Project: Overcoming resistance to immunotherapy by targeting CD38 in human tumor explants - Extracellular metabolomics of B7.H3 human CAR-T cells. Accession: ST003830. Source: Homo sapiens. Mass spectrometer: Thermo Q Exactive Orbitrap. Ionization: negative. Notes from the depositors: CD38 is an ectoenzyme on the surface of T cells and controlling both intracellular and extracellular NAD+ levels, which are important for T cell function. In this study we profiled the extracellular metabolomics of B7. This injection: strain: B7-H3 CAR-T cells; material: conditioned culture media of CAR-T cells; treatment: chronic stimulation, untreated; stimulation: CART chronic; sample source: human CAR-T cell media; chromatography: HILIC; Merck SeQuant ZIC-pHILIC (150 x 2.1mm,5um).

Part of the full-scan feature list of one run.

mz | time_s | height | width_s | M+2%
135.945 | 930 | 6.1e5 | 84 | -
406.902 | 932 | 1.2e6 | 132 | -
484.879 | 937 | 4.9e5 | 119 | -
94.993 | 937 | 4.2e5 | 12 | -
242.961 | 937 | 2.7e5 | 300 | -
298.913 | 938 | 4.3e5 | 170 | -
137.940 | 939 | 2.6e5 | 105 | -
96.969 | 952 | 1.5e6 | 45 | -
135.030 | 952 | 8.3e5 | 5 | -
133.014 | 952 | 2.5e5 | 5 | -
130.087 | 957 | 9.2e5 | 13 | -
95.980 | 957 | 7.5e5 | 11 | -
124.040 | 957 | 7.2e5 | 12 | -
113.024 | 957 | 6.6e5 | 11 | -
310.902 | 957 | 4.6e5 | 150 | -
100.985 | 966 | 9.4e5 | 78 | -
95.980 | 968 | 7.0e5 | 5 | -
124.040 | 970 | 6.9e5 | 5 | -
96.977 | 975 | 4.8e5 | 19 | -
95.980 | 976 | 7.7e5 | 33 | -
94.993 | 977 | 5.0e5 | 21 | -
130.087 | 982 | 8.5e5 | 14 | -
328.925 | 985 | 5.3e5 | 173 | -
94.993 | 988 | 5.1e5 | 13 | -
270.007 | 992 | 4.5e5 | 19 | -
130.087 | 993 | 8.8e5 | 7 | -
96.969 | 993 | 8.7e5 | 20 | -
124.040 | 993 | 7.5e5 | 23 | -
314.886 | 995 | 2.5e5 | 165 | -
320.895 | 999 | 3.3e5 | 169 | -
145.098 | 1001 | 3.8e5 | 65 | -
96.977 | 1002 | 5.1e5 | 46 | -
100.985 | 1005 | 1.0e6 | 17 | -
128.035 | 1007 | 2.0e6 | 69 | -
96.969 | 1007 | 8.8e5 | 11 | -
94.993 | 1007 | 5.8e5 | 12 | -
124.040 | 1008 | 7.6e5 | 43 | -
250.947 | 1017 | 3.8e5 | 178 | -
154.959 | 1017 | 2.5e5 | 168 | -
94.993 | 1023 | 6.0e5 | 8 | -
